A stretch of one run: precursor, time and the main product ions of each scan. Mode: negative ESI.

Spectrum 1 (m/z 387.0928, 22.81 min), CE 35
[153.063,31]
[197.088,10]
[225.147,36]
[267.088,16]
[326.998,4]
[341.182,100]

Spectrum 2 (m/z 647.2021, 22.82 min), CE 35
[265.070,25]
[283.149,8]
[301.971,6]
[397.182,17]
[409.291,10]
[415.133,37]
[457.162,18]
[463.115,9]
[511.252,5]
[514.331,9]
[527.371,5]
[529.126,5]
[555.258,5]
[573.218,12]
[587.237,66]
[605.248,100]
[615.330,81]
[623.919,6]

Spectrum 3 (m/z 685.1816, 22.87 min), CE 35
[521.061,17]
[539.214,6]
[581.235,15]
[625.198,17]
[667.061,100]

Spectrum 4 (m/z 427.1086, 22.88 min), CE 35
[383.168,100]

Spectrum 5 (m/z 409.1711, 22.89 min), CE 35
[363.236,100]
[391.005,5]

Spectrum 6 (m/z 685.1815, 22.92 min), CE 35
[303.017,5]
[321.119,5]
[521.234,21]
[539.114,12]
[581.240,16]
[625.210,12]
[667.089,100]

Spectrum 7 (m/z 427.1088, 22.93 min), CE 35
[341.249,5]
[383.126,100]

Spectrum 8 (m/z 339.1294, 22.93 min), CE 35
[161.038,9]
[207.083,100]
[279.157,11]
[293.004,24]
[294.970,6]
[321.127,9]

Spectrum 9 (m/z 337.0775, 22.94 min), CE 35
[114.935,6]
[168.997,8]
[173.977,15]
[175.052,35]
[277.184,100]
[291.022,5]
[319.115,8]

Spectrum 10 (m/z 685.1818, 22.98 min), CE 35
[302.777,5]
[321.044,5]
[345.078,6]
[521.271,14]
[538.814,5]
[581.203,15]
[609.209,5]
[625.248,21]
[667.065,100]

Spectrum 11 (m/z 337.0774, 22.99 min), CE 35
[114.882,11]
[127.057,6]
[141.025,10]
[142.983,5]
[157.014,4]
[169.143,11]
[173.985,13]
[174.967,32]
[186.983,5]
[200.975,6]
[277.143,100]
[291.123,4]
[293.114,7]
[319.198,12]

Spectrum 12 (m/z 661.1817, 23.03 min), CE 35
[453.215,8]
[471.295,79]
[495.290,6]
[513.220,27]
[525.192,4]
[567.284,9]
[585.272,44]
[587.256,4]
[601.309,11]
[619.189,13]
[628.692,9]
[629.332,100]
[643.203,32]

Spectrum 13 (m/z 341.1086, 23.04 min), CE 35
[112.913,12]
[119.042,15]
[130.979,8]
[143.002,24]
[148.861,5]
[161.000,27]
[178.988,100]
[207.197,9]
[208.085,7]
[251.039,6]
[281.126,5]
[295.100,45]
[296.744,4]
[323.307,13]

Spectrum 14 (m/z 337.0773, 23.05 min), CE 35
[114.852,5]
[135.056,5]
[140.995,8]
[168.957,7]
[174.075,11]
[174.996,35]
[277.116,100]
[293.048,6]
[319.060,4]

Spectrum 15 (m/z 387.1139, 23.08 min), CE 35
[153.068,27]
[197.071,10]
[225.017,34]
[267.046,12]
[341.146,100]

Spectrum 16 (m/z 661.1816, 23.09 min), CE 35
[403.188,4]
[471.259,65]
[513.133,9]
[567.173,12]
[585.298,32]
[601.264,8]
[619.177,5]
[629.159,100]
[643.140,32]

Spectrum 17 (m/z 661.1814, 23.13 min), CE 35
[435.126,9]
[453.086,5]
[471.169,64]
[495.112,8]
[513.221,18]
[567.156,11]
[585.230,27]
[601.129,11]
[619.221,16]
[629.144,100]
[643.205,23]

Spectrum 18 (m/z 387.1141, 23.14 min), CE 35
[137.968,4]
[153.057,22]
[197.059,13]
[225.010,26]
[267.130,12]
[341.188,100]

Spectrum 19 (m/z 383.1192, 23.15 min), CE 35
[112.973,9]
[160.901,7]
[175.049,5]
[207.082,13]
[321.274,12]
[323.189,50]
[337.181,8]
[338.904,11]
[341.127,100]
[365.199,31]

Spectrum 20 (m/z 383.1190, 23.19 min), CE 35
[112.973,16]
[129.050,5]
[156.830,5]
[160.898,5]
[175.018,7]
[207.078,19]
[309.210,4]
[321.247,12]
[323.133,48]
[337.283,4]
[339.225,5]
[341.223,100]
[365.165,23]

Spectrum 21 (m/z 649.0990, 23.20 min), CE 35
[271.944,11]
[306.247,7]
[310.207,17]
[342.055,100]
[344.113,70]
[376.086,69]
[415.024,5]
[520.142,60]
[530.401,5]
[565.273,8]
[588.081,13]
[606.214,12]
[607.423,6]
[616.273,4]
[631.057,62]

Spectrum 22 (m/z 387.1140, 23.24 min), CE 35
[153.083,21]
[197.087,10]
[225.096,32]
[267.002,11]
[341.138,100]

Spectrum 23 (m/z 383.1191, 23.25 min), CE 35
[112.964,30]
[157.101,12]
[158.974,5]
[160.972,13]
[174.998,27]
[191.040,9]
[207.104,62]
[212.984,5]
[221.134,14]
[291.305,4]
[296.060,5]
[323.201,100]
[337.103,13]
[339.142,14]
[341.178,99]
[347.204,13]
[365.312,45]

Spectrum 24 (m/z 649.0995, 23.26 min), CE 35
[252.148,6]
[272.106,7]
[292.056,5]
[306.134,4]
[310.088,19]
[338.008,5]
[342.022,100]
[344.100,72]
[375.914,40]
[425.418,6]
[520.110,64]
[530.209,4]
[564.977,7]
[588.384,4]
[606.276,11]
[616.339,4]
[630.568,5]
[631.225,49]

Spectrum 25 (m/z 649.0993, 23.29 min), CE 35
[306.219,9]
[310.084,30]
[338.006,11]
[342.085,100]
[344.145,75]
[376.067,37]
[397.227,4]
[520.053,42]
[588.158,13]
[607.345,9]
[616.435,6]
[631.102,41]

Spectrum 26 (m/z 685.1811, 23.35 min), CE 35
[216.964,6]
[303.051,6]
[321.133,5]
[345.124,6]
[521.164,19]
[581.109,14]
[625.072,9]
[667.110,100]

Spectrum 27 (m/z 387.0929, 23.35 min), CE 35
[153.101,28]
[197.022,10]
[225.033,30]
[267.006,9]
[341.107,100]

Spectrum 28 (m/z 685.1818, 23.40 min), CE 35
[303.122,6]
[321.045,10]
[521.213,32]
[539.115,14]
[581.252,22]
[625.272,20]
[667.047,100]

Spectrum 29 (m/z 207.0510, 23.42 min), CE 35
[160.967,100]
[163.105,9]

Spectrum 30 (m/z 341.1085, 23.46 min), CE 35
[112.944,16]
[118.923,16]
[130.949,9]
[142.981,15]
[149.030,5]
[160.963,18]
[178.982,100]
[207.166,6]
[295.126,50]
[297.038,4]
[322.929,18]

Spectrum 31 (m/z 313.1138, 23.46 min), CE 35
[229.056,5]
[267.030,100]
[295.214,8]

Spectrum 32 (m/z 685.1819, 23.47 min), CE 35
[303.186,5]
[321.173,8]
[363.131,6]
[521.056,19]
[539.101,8]
[581.175,27]
[625.263,10]
[667.106,100]

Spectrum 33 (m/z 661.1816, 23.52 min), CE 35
[411.320,5]
[435.305,5]
[453.281,12]
[471.185,68]
[513.194,16]
[567.201,15]
[585.309,40]
[601.109,12]
[619.239,7]
[629.105,100]
[643.202,23]

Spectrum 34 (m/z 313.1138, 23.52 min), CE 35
[267.194,100]

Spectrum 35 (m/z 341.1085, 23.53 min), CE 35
[113.056,16]
[118.856,13]
[130.825,5]
[143.006,12]
[148.897,6]
[160.847,23]
[179.046,100]
[208.175,10]
[209.118,5]
[250.841,4]
[295.220,46]
[323.098,14]

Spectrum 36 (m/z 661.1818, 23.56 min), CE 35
[453.252,9]
[471.169,59]
[513.333,21]
[567.290,15]
[585.323,44]
[601.176,14]
[611.114,6]
[619.189,15]
[629.182,100]
[643.163,34]

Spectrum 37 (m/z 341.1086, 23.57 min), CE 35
[112.931,9]
[118.954,14]
[131.045,5]
[143.059,8]
[160.895,16]
[178.874,100]
[207.069,5]
[208.109,5]
[295.123,43]
[323.187,6]

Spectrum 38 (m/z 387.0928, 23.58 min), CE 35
[153.109,20]
[197.146,8]
[225.030,29]
[267.045,13]
[341.104,100]

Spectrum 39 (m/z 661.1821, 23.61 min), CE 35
[411.169,7]
[453.250,7]
[471.249,72]
[495.248,4]
[513.349,15]
[535.066,5]
[567.146,16]
[569.202,4]
[585.159,44]
[601.281,9]
[619.221,12]
[629.240,100]
[643.229,40]

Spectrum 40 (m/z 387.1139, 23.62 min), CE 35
[153.064,19]
[196.974,9]
[225.019,31]
[267.006,11]
[341.095,100]

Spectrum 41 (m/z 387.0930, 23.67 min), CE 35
[153.001,20]
[197.089,9]
[225.086,23]
[267.103,9]
[341.114,100]

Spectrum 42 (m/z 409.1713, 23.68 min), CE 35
[349.060,6]
[363.187,100]

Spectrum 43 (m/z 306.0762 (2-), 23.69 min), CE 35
[127.992,11]
[143.089,9]
[160.085,11]
[177.070,10]
[179.201,10]
[254.143,99]
[272.146,100]
[288.072,76]

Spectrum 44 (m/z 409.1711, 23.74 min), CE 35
[179.000,6]
[363.222,100]
[391.198,8]

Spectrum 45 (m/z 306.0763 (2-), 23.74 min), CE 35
[127.985,4]
[142.984,11]
[160.012,11]
[179.074,7]
[210.105,6]
[254.134,84]
[272.171,100]
[288.060,76]

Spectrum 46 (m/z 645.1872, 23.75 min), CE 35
[453.193,13]
[513.194,37]
[543.427,4]
[567.180,21]
[585.322,100]
[603.187,7]

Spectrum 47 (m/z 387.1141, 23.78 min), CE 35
[137.966,5]
[153.077,26]
[197.106,11]
[225.027,35]
[267.080,16]
[341.141,100]

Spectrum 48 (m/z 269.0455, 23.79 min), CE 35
[148.975,24]
[150.945,11]
[159.093,6]
[166.999,6]
[181.171,12]
[183.012,9]
[197.121,14]
[201.032,19]
[223.052,100]
[225.147,99]
[226.057,10]
[227.018,11]
[250.935,12]

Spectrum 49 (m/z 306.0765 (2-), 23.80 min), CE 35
[128.121,7]
[143.125,6]
[160.015,8]
[177.050,11]
[179.170,11]
[197.127,5]
[210.015,4]
[254.165,79]
[272.225,100]
[287.999,58]

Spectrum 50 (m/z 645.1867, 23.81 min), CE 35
[453.210,9]
[463.205,5]
[513.244,25]
[567.111,23]
[585.263,100]
[603.349,7]

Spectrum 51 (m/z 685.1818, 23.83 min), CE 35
[321.190,6]
[363.172,5]
[521.243,13]
[539.197,9]
[581.115,15]
[625.306,5]
[667.119,100]

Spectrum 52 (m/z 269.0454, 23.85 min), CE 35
[117.050,6]
[148.996,25]
[150.956,11]
[159.078,4]
[168.865,4]
[178.994,5]
[181.147,8]
[183.019,20]
[184.953,10]
[197.096,12]
[201.035,12]
[209.100,5]
[222.993,100]
[225.078,93]
[226.070,9]
[227.084,18]
[241.081,5]
[251.136,11]

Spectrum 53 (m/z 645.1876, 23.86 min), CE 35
[377.143,8]
[435.140,6]
[453.215,13]
[471.106,6]
[495.146,5]
[513.140,34]
[567.073,20]
[585.188,100]
[603.126,5]
[613.268,6]

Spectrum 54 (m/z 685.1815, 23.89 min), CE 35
[303.018,9]
[321.157,12]
[521.156,20]
[538.414,6]
[539.207,6]
[581.189,27]
[609.396,6]
[625.125,12]
[667.121,100]
[667.798,5]

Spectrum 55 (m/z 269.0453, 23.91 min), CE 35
[149.017,21]
[150.997,11]
[159.181,6]
[167.070,8]
[180.949,16]
[183.037,15]
[185.012,4]
[197.138,8]
[201.100,20]
[223.022,73]
[225.094,100]
[227.105,12]
[251.129,13]

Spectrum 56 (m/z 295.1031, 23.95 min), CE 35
[88.912,7]
[100.951,13]
[112.997,9]
[115.002,20]
[119.001,13]
[132.982,100]
[181.139,4]
[249.228,5]
[251.086,30]
[277.205,5]

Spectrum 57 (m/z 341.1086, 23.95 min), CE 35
[112.920,14]
[118.918,13]
[143.042,15]
[147.161,6]
[160.900,16]
[178.899,100]
[208.099,7]
[276.870,5]
[279.085,5]
[280.908,6]
[295.142,88]
[297.039,5]
[310.942,5]
[323.009,22]

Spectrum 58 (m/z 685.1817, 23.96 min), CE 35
[302.959,7]
[321.155,9]
[344.984,8]
[521.158,21]
[539.120,11]
[581.256,17]
[625.156,9]
[667.239,100]

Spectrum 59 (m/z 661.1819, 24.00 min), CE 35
[452.943,5]
[471.229,60]
[513.216,15]
[567.262,13]
[585.249,41]
[601.230,10]
[619.274,16]
[629.266,100]
[643.149,27]

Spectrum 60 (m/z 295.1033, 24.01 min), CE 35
[89.046,6]
[100.983,8]
[112.880,10]
[114.922,26]
[118.984,14]
[132.959,100]
[142.996,4]
[160.959,7]
[248.996,5]
[251.111,33]
[277.181,9]

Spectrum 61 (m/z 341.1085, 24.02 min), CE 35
[100.970,5]
[113.064,16]
[119.023,11]
[131.004,7]
[143.101,26]
[160.836,16]
[178.914,100]
[207.036,6]
[208.035,8]
[224.934,6]
[281.139,16]
[284.062,4]
[295.194,84]
[297.011,8]
[323.126,30]

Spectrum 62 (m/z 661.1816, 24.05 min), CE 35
[411.240,4]
[453.332,6]
[471.242,59]
[495.198,6]
[513.247,19]
[567.263,15]
[585.312,39]
[601.223,10]
[619.217,7]
[629.161,100]
[643.250,27]

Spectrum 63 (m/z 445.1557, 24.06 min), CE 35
[399.162,100]

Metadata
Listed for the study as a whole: Petroselinum crispum, blank sample
Mass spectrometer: LTQ-FT (Thermo Fisher Scientific)
This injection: cultivar: Paramount; organism: Petroselinum crispum; treatment: greenhouse grown; tissue: shoot
Data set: LC-MS analysis of parsley
